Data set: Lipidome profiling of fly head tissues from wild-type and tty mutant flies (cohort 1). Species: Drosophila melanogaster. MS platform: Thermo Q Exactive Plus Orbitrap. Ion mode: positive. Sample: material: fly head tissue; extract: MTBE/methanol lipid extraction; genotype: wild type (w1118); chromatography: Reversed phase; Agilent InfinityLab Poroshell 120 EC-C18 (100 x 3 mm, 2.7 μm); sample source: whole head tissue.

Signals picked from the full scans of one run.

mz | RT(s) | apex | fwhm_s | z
327.008 | 899 | 1.6e5 | 35 | -
608.570 | 899 | 1.3e5 | 12 | -
932.792 | 899 | 1.1e5 | 19 | -
697.607 | 899 | 9.8e4 | 6 | -
409.383 | 899 | 9.0e4 | 9 | -
722.512 | 899 | 6.3e4 | 3 | -
948.823 | 900 | 2.9e5 | 9 | 1
769.675 | 900 | 2.7e5 | 13 | -
812.698 | 900 | 2.1e5 | 15 | -
747.596 | 900 | 1.0e5 | 8 | -
853.732 | 900 | 6.5e4 | 8 | -
676.575 | 900 | 6.1e4 | 5 | -
712.609 | 900 | 6.1e4 | 3 | -
810.719 | 900 | 2.7e5 | 10 | -
832.702 | 900 | 2.4e5 | 12 | -
1013.835 | 900 | 1.4e5 | 9 | -
872.711 | 900 | 1.0e5 | 13 | 1
765.643 | 900 | 9.1e4 | 12 | -
845.683 | 900 | 8.0e4 | 10 | -
565.556 | 900 | 6.5e4 | 5 | -
465.503 | 900 | 6.4e4 | 8 | -
322.186 | 900 | 6.2e4 | 16 | -
727.664 | 901 | 6.3e5 | 9 | -
642.604 | 901 | 5.9e5 | 10 | 1
782.687 | 901 | 5.4e5 | 12 | 1
524.577 | 901 | 2.2e5 | 11 | -
583.566 | 901 | 1.4e5 | 9 | -
838.534 | 901 | 1.2e5 | 8 | -
727.629 | 901 | 1.1e5 | 10 | -
407.283 | 901 | 1.1e5 | 33 | -
722.594 | 901 | 1.1e5 | 9 | -
394.319 | 901 | 1.1e5 | 13 | -
395.331 | 901 | 1.1e5 | 25 | -
505.535 | 901 | 1.0e5 | 15 | -
434.882 | 901 | 9.8e4 | 35 | -
858.718 | 901 | 8.9e4 | 12 | -
797.786 | 901 | 7.2e4 | 12 | -
384.207 | 901 | 6.4e4 | 9 | -
669.623 | 901 | 1.9e5 | 9 | -
795.691 | 901 | 1.8e5 | 29 | -
754.682 | 901 | 1.8e5 | 6 | -
880.760 | 901 | 1.5e5 | 15 | 1
974.838 | 901 | 1.2e5 | 10 | 1
510.561 | 901 | 9.6e4 | 11 | -
703.527 | 901 | 8.1e4 | 9 | -
852.765 | 901 | 8.0e4 | 11 | -
591.571 | 901 | 7.0e4 | 9 | -
905.764 | 902 | 1.2e5 | 15 | -
698.631 | 902 | 2.2e5 | 7 | -
675.572 | 902 | 9.4e4 | 8 | -
859.722 | 902 | 8.3e4 | 9 | -
652.661 | 902 | 7.2e4 | 4 | -
676.672 | 902 | 6.9e4 | 7 | -
924.786 | 902 | 6.9e4 | 11 | -
753.644 | 903 | 4.8e5 | 12 | -
626.681 | 903 | 1.1e5 | 9 | -
699.553 | 903 | 9.5e4 | 11 | -
447.915 | 903 | 7.6e4 | 27 | -
534.886 | 903 | 7.1e4 | 13 | -
691.565 | 903 | 1.8e5 | 8 | -
748.609 | 903 | 1.4e5 | 10 | -
712.634 | 903 | 1.3e5 | 6 | -
790.656 | 903 | 6.1e4 | 5 | -
668.619 | 904 | 3.9e5 | 10 | -
640.697 | 904 | 2.2e5 | 10 | 1
722.619 | 904 | 1.9e5 | 4 | 1
726.696 | 904 | 1.1e5 | 9 | -
437.363 | 904 | 9.2e4 | 10 | -
771.690 | 904 | 6.7e4 | 6 | -
778.656 | 904 | 5.9e5 | 11 | -
768.698 | 904 | 3.5e5 | 7 | -
609.582 | 904 | 1.7e5 | 8 | 1
675.554 | 904 | 1.2e5 | 9 | -
878.745 | 904 | 1.0e5 | 18 | -
898.726 | 904 | 9.3e4 | 11 | -
626.609 | 904 | 8.9e4 | 10 | -
741.644 | 904 | 6.9e4 | 3 | -
363.228 | 905 | 1.1e5 | 11 | -
802.656 | 905 | 8.0e4 | 13 | -
501.375 | 905 | 5.8e4 | 13 | -
754.645 | 905 | 9.0e4 | 4 | -
635.597 | 905 | 8.4e4 | 8 | -
748.717 | 905 | 7.2e4 | 9 | -
461.472 | 905 | 6.5e4 | 4 | -
740.712 | 906 | 2.4e5 | 10 | 1
904.761 | 906 | 1.8e5 | 14 | -
730.598 | 906 | 1.1e5 | 9 | 1
770.688 | 906 | 1.1e5 | 10 | -
536.958 | 906 | 7.2e4 | 17 | -
761.220 | 906 | 6.1e4 | 7 | -
733.617 | 906 | 4.1e5 | 11 | -
819.626 | 906 | 1.2e5 | 8 | 1
874.749 | 906 | 8.8e4 | 10 | -
544.509 | 906 | 8.3e4 | 7 | -
834.718 | 907 | 6.0e5 | 14 | -
812.658 | 907 | 1.8e5 | 11 | -
774.624 | 907 | 1.6e5 | 10 | 1
713.569 | 907 | 5.4e5 | 8 | 1
955.601 | 907 | 5.2e5 | 7 | 1
779.659 | 907 | 3.7e5 | 10 | -
